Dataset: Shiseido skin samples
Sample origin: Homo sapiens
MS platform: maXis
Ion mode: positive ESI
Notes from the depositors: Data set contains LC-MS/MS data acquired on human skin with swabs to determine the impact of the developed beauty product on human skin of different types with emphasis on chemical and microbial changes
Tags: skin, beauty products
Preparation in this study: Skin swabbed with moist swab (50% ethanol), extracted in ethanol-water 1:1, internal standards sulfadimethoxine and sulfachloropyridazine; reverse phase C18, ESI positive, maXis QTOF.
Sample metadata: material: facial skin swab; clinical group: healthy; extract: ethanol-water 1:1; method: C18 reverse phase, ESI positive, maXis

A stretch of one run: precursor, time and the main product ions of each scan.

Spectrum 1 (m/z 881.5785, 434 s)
strong (>30%): 881.578
medium (5-30%): 450.263 878.542 878.582
weak (<5%): 282.906 291.197 324.324 353.873 444.244 607.487 766.673 877.646 878.809 879.533

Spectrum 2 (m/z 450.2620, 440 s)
strong (>30%): 435.366 450.263
medium (5-30%): 255.232 359.059 436.372
weak (<5%): 89.060 90.973 177.116 295.026 327.303 357.219 405.265 415.219 439.735

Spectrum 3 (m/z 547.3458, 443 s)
strong (>30%): 283.261 545.410 547.341
medium (5-30%): 123.116 167.070 177.085 196.084 243.169 369.288 379.310 445.237 485.024 531.267 544.864

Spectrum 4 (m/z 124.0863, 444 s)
strong (>30%): 124.087
medium (5-30%): 123.091

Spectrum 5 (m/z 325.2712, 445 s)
strong (>30%): 251.235 260.093 270.910 279.901 308.259 312.853
medium (5-30%): 216.093

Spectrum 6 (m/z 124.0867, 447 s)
strong (>30%): 124.088
medium (5-30%): 107.057

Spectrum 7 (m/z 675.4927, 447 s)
strong (>30%): 675.499
weak (<5%): 145.129 215.173 297.279 349.036 439.343 487.384 492.400 507.366 515.350 604.869 636.094 658.971 672.437

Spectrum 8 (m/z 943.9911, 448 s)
strong (>30%): 943.998
medium (5-30%): 97.065 151.113 195.101 293.180 539.107 540.763 614.350 761.494 768.295 790.625 853.004 877.382 940.612

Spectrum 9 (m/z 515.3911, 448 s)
strong (>30%): 515.393
weak (<5%): 90.975 141.057 209.137 227.147 243.053 311.228 321.237 352.864 382.774 423.239 509.831 513.338 513.375

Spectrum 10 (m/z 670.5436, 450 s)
strong (>30%): 149.117 203.161 347.284 348.282 653.524 654.526 670.544
medium (5-30%): 127.112 145.122 293.234 419.342 487.313 509.414 657.121

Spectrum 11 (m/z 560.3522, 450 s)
strong (>30%): 123.031 132.094 248.238 275.175 305.157 370.405 479.413 558.346 560.353
medium (5-30%): 317.284 421.246 443.236 487.300 526.281

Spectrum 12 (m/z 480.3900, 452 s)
strong (>30%): 255.232 480.387
medium (5-30%): 256.237 463.372
weak (<5%): 97.103 103.074 191.106 237.114 265.234 299.257 387.196 444.240 445.289 461.352

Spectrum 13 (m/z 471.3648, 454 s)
strong (>30%): 471.366
medium (5-30%): 277.210 279.240 432.971 454.810 469.356
weak (<5%): 205.159 217.155 225.225 297.175 311.296 374.870 412.868 469.160

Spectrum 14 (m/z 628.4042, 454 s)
strong (>30%): 628.407
medium (5-30%): 144.078 188.108 199.090 204.127 283.263 284.271 298.297 505.297 609.456 613.342 625.432 625.921 626.476

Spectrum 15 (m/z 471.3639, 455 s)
strong (>30%): 471.364
medium (5-30%): 287.048 433.353
weak (<5%): 82.946 212.917 234.899 276.879 308.192 341.276 342.832 355.212 381.285 469.331 469.719

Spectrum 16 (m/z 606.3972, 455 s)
strong (>30%): 606.394
medium (5-30%): 133.084 483.263
weak (<5%): 99.055 113.134 129.070 166.087 184.893 377.263 419.220 525.286 567.363 572.332 604.428

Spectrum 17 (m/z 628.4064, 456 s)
strong (>30%): 371.798 521.073 562.866 625.441 626.484 628.413
medium (5-30%): 117.124 123.117 177.108 231.125 346.736 490.165 554.999 610.474

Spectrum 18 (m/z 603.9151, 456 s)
strong (>30%): 102.067 177.112 262.129 289.164 311.846 331.163 377.219 381.356 419.832 480.796 483.287 568.418 601.427 603.908

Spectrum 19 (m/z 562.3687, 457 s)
strong (>30%): 562.368
medium (5-30%): 89.063 188.101 221.138 439.250 559.892 560.133
weak (<5%): 133.086 144.073 166.089 190.133 225.261 298.168 560.384

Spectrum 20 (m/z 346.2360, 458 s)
strong (>30%): 181.088 229.143 238.148 245.154 257.105 291.152 311.211 311.709 326.229
medium (5-30%): 121.068 125.098 201.081 237.102 261.878

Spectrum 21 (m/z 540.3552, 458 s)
strong (>30%): 540.357
medium (5-30%): 133.085 417.244
weak (<5%): 123.081 166.094 177.112 225.253 243.156 283.264 509.180 537.393 537.847 538.355 538.387

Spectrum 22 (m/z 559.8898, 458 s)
strong (>30%): 86.097 89.060 95.086 133.089 177.113 259.117 333.204 346.200 401.333 428.276 439.251 545.365 551.383 557.398

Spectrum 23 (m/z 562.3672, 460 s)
strong (>30%): 562.368
medium (5-30%): 91.077 131.074 133.090 187.101 253.141 283.202 305.089 308.942 429.977 536.812 537.303 559.384 560.273

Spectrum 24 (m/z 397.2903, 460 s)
strong (>30%): 397.291
medium (5-30%): 97.063 199.052 240.089 252.167 302.805 303.103 320.880 395.299
weak (<5%): 149.022 233.059 285.789 317.887 394.124

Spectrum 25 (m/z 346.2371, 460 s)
strong (>30%): 83.086 237.144 240.978 274.185 283.260 310.211 346.239
medium (5-30%): 229.146 245.151 310.709 331.187

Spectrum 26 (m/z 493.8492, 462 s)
strong (>30%): 101.067 133.076 133.087 155.182 178.167 182.896 183.209 188.103 210.123 250.877 362.871 373.213 373.713 485.829

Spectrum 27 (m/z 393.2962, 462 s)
strong (>30%): 393.295
medium (5-30%): 149.031 227.164 270.959 327.223 331.268
weak (<5%): 366.983

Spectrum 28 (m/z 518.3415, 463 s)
strong (>30%): 227.123 338.106 443.345 483.382 484.427 502.743 515.343 515.395 516.341 518.339
medium (5-30%): 198.051 386.879 459.132 501.343

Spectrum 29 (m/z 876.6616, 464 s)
strong (>30%): 876.665
medium (5-30%): 89.061 95.054 133.085 175.099 177.111 202.029 225.257 309.186 331.122 408.824 463.252 488.318 623.014

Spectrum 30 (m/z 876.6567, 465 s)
strong (>30%): 876.669
medium (5-30%): 175.094 204.907 227.126 239.144 277.110 281.928 310.196 310.832 659.246 660.908 693.950 862.323 873.561

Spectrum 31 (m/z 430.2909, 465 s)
strong (>30%): 430.294
medium (5-30%): 85.098 89.063 149.058 289.196 308.177 354.026 428.275 428.774
weak (<5%): 117.089 164.027 283.174 305.810 427.367

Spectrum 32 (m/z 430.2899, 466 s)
strong (>30%): 430.290
medium (5-30%): 101.058 141.173 162.031 243.837 259.237 309.276 368.812 393.214 399.994 427.973 428.277 428.369 428.776

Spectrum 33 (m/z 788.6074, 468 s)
strong (>30%): 788.603
medium (5-30%): 121.099 133.083 177.111 183.137 184.076 233.785 301.206 338.249 635.456 749.225 771.596 786.327 786.595

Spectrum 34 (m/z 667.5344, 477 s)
strong (>30%): 145.124 217.181 235.193 289.238 307.249 433.354 505.414 667.538
medium (5-30%): 146.125 163.137 215.166 283.265 439.257 665.447

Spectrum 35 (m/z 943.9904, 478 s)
strong (>30%): 943.993
medium (5-30%): 221.142 223.134 466.720 574.723 802.653 823.547 838.948
weak (<5%): 288.188 414.262 442.224 491.217 704.584 756.482

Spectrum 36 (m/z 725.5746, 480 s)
strong (>30%): 131.107 149.119 203.165 221.174 275.224 293.232 347.277 725.571
medium (5-30%): 219.187 257.213 361.302 365.291 419.336 491.395

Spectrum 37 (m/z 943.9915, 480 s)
strong (>30%): 943.986
medium (5-30%): 121.098 197.152 211.107 363.280 480.690 505.186 509.426 637.426 676.473 741.433 801.542 842.517
weak (<5%): 553.383

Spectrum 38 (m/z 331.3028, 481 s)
strong (>30%): 331.299
medium (5-30%): 97.102 145.107 147.082 149.061 218.867 233.188 250.893 254.827 254.869 270.851 287.901 313.289 325.888

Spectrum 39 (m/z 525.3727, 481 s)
strong (>30%): 525.379
medium (5-30%): 235.132 326.200 327.298 368.787 395.162 468.677 522.615 523.404 523.534
weak (<5%): 99.039

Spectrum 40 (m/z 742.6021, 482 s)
strong (>30%): 131.106 725.577 742.602
medium (5-30%): 145.123 203.166 204.163 275.227 347.282 419.335 726.584
weak (<5%): 113.095 217.176 289.234 389.749

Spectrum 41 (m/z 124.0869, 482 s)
strong (>30%): 124.087
medium (5-30%): 83.060

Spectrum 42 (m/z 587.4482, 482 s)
strong (>30%): 587.450
medium (5-30%): 89.060 117.089 139.056 259.175 261.143 280.982 311.170 336.080 337.096 444.849 463.290 523.353 566.838

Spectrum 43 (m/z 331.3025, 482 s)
strong (>30%): 77.003 116.974 117.072 131.089 167.126 180.937 193.199 223.860 268.033 306.893 314.297

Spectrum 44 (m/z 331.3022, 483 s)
strong (>30%): 115.055 117.075 139.074 149.065 162.905 212.858 218.869 253.284 256.112 260.866 266.886 288.862 314.305 329.191

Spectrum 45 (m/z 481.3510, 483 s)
strong (>30%): 481.347
medium (5-30%): 109.104 123.043 129.097 226.947 279.083 411.363
weak (<5%): 163.114 193.120 215.175 300.892 310.268 338.781 479.331

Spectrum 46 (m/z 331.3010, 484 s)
strong (>30%): 313.287 331.303
medium (5-30%): 77.003 85.103 99.062 107.053 127.098 147.089 198.133 258.243 265.248 283.891 287.238 292.829

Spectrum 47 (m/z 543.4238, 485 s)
strong (>30%): 543.424
medium (5-30%): 109.101
weak (<5%): 259.151 289.896 371.168 372.010 373.367 411.274 414.985 470.805 540.467 541.373

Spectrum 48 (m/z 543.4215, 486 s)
strong (>30%): 543.421
medium (5-30%): 234.866 248.056 255.064 259.152 268.961 276.231 323.256 342.769 469.380 480.757 487.357 534.007 541.350

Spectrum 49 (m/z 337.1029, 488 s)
strong (>30%): 337.105
medium (5-30%): 83.084 137.100 201.031 258.865 285.254 312.894 330.900 335.245 335.313
weak (<5%): 151.142 313.866

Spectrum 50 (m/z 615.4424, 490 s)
strong (>30%): 615.435
medium (5-30%): 225.055 275.091 277.138 286.804 296.209 331.215 331.310 446.117 467.734 576.564 597.577 612.381 612.905

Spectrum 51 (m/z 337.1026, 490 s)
strong (>30%): 337.103
medium (5-30%): 196.860 242.841 295.993 311.849 313.878 320.859 335.219

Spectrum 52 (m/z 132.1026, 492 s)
strong (>30%): 132.100
medium (5-30%): 86.097 98.961 116.971 117.957 120.025 126.964

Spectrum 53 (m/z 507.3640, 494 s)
strong (>30%): 507.362
medium (5-30%): 107.964 123.081 184.885 229.145 251.120 257.141 337.097 383.835 470.746 472.287 474.771 489.805
weak (<5%): 505.406

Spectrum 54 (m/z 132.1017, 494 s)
strong (>30%): 86.097 111.020 112.964 117.961 118.944 118.963 132.104

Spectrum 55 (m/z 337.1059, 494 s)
strong (>30%): 337.106
medium (5-30%): 181.079 225.036 256.265 259.135 259.863 300.875 319.262 322.270

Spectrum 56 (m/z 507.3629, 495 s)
strong (>30%): 507.370
medium (5-30%): 98.917 183.204 193.123 195.063 195.105 251.125 282.869 313.282 391.208 435.735 504.352
weak (<5%): 342.775 505.346

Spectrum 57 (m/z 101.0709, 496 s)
strong (>30%): 101.073
medium (5-30%): 98.009

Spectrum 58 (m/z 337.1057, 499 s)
strong (>30%): 337.104
medium (5-30%): 108.013 190.898 217.128 219.910 293.195 300.809 319.303 335.195

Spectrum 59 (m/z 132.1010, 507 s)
strong (>30%): 86.096 115.963 132.100
medium (5-30%): 100.953 117.959

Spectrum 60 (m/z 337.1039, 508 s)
strong (>30%): 337.101
medium (5-30%): 111.083 242.855 249.071 296.334 309.867 319.896
